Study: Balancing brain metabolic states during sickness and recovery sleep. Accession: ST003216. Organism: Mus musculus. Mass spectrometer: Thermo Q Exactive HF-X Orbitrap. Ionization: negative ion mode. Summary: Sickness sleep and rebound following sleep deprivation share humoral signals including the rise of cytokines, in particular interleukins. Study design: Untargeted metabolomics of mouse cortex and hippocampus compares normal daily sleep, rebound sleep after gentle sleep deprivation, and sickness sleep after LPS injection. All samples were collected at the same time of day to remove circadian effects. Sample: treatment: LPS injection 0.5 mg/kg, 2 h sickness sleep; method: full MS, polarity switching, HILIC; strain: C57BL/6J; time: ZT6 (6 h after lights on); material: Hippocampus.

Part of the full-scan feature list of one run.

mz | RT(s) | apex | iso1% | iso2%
637.0584 | 587 | 5.2e5 | - | -
172.0251 | 587 | 4.8e5 | - | -
230.1145 | 587 | 3.9e5 | - | -
280.1036 | 587 | 3.1e5 | - | -
219.1753 | 588 | 3.6e6 | - | -
239.0343 | 588 | 1.3e6 | - | -
93.0013 | 588 | 9.0e5 | - | -
78.9590 | 589 | 4.2e6 | - | -
346.0557 | 589 | 1.5e6 | 11 | -
207.0145 | 589 | 1.0e6 | 8 | -
103.9988 | 589 | 3.6e5 | - | -
135.0298 | 590 | 4.4e6 | 4 | -
134.0471 | 590 | 2.0e6 | 5 | -
116.9284 | 590 | 1.5e6 | - | -
194.9058 | 590 | 1.5e6 | - | -
503.9996 | 590 | 1.4e6 | 10 | -
212.5074 | 590 | 7.5e5 | - | -
448.0041 | 590 | 6.3e5 | - | -
853.0528 | 590 | 4.8e5 | - | -
106.5066 | 590 | 4.2e5 | - | -
774.0704 | 590 | 4.2e5 | 24 | -
601.9867 | 590 | 3.7e5 | - | -
290.9676 | 590 | 3.6e5 | - | -
106.5078 | 590 | 3.5e5 | - | -
173.0162 | 591 | 8.7e5 | 12 | -
243.0274 | 591 | 8.7e5 | 9 | -
170.9969 | 591 | 3.9e5 | - | -
589.0234 | 591 | 3.9e5 | - | -
488.0589 | 593 | 5.9e5 | - | -
142.0158 | 593 | 3.0e5 | - | -
145.0141 | 594 | 3.9e6 | 6 | -
303.0127 | 594 | 1.0e6 | - | -
217.9890 | 594 | 9.2e5 | - | -
340.9975 | 594 | 5.1e5 | - | -
351.0995 | 594 | 4.3e5 | - | -
281.0307 | 595 | 4.3e6 | 5 | 2
229.0117 | 595 | 3.0e6 | - | -
101.0243 | 595 | 1.6e6 | 4 | -
239.9370 | 595 | 2.9e5 | - | -
156.9460 | 596 | 2.6e6 | - | -
174.9469 | 596 | 1.7e6 | - | -
259.9705 | 596 | 8.3e5 | - | -
297.9553 | 596 | 7.0e5 | - | -
445.0165 | 596 | 6.8e5 | - | -
219.9780 | 596 | 5.8e5 | - | -
377.9217 | 596 | 4.0e5 | - | -
420.9640 | 596 | 2.9e5 | - | -
143.1076 | 597 | 3.3e6 | - | -
84.0090 | 597 | 1.7e6 | - | -
207.0145 | 597 | 1.0e6 | - | -
197.8948 | 597 | 7.6e5 | - | -
96.9599 | 597 | 4.7e5 | - | -
265.1478 | 597 | 4.2e5 | - | -
335.9655 | 598 | 7.6e5 | - | -
672.9395 | 598 | 3.6e5 | - | -
574.9618 | 598 | 2.9e5 | - | -
135.0450 | 598 | 2.9e5 | - | -
158.9252 | 599 | 2.2e6 | - | -
457.8881 | 599 | 7.9e5 | - | -
531.9192 | 599 | 6.4e5 | - | -
433.9424 | 599 | 5.2e5 | - | -
555.8650 | 599 | 3.0e5 | - | -
101.0607 | 600 | 4.2e6 | - | -
194.9422 | 600 | 8.0e5 | - | -
629.8969 | 600 | 3.0e5 | - | -
488.8772 | 602 | 8.9e5 | - | -
294.9274 | 602 | 6.5e5 | - | -
179.0618 | 602 | 3.7e5 | - | -
80.9632 | 602 | 3.3e5 | - | -
156.9460 | 603 | 4.2e6 | - | -
512.8226 | 603 | 4.1e6 | - | -
390.9002 | 603 | 4.0e6 | - | -
229.0117 | 603 | 3.4e6 | 6 | -
219.1753 | 603 | 3.3e6 | - | -
322.0443 | 603 | 3.0e6 | 11 | -
333.0590 | 603 | 1.4e6 | 12 | -
610.7999 | 603 | 1.1e6 | - | -
316.8688 | 603 | 1.0e6 | - | -
326.9886 | 603 | 9.7e5 | - | -
420.0214 | 603 | 6.2e5 | - | -
298.8582 | 603 | 5.4e5 | - | -
169.0869 | 603 | 3.4e5 | - | -
161.0454 | 604 | 4.1e6 | 7 | -
158.9252 | 604 | 3.0e6 | - | -
73.0294 | 604 | 2.0e6 | - | -
87.0087 | 604 | 1.8e6 | - | -
398.8858 | 604 | 1.3e6 | - | -
125.0243 | 604 | 1.2e6 | - | -
202.9322 | 604 | 6.5e5 | - | -
99.0086 | 604 | 5.7e5 | - | -
141.0192 | 604 | 5.7e5 | - | -
198.9177 | 604 | 3.9e5 | - | -
397.8896 | 604 | 3.8e5 | - | -
225.0614 | 604 | 3.6e5 | - | -
496.8629 | 604 | 3.0e5 | - | -
129.0920 | 605 | 2.4e6 | - | -
272.9335 | 605 | 2.0e6 | - | -
84.0090 | 605 | 1.4e6 | - | -
436.8276 | 605 | 4.8e5 | - | -
137.9404 | 605 | 2.8e5 | - | -
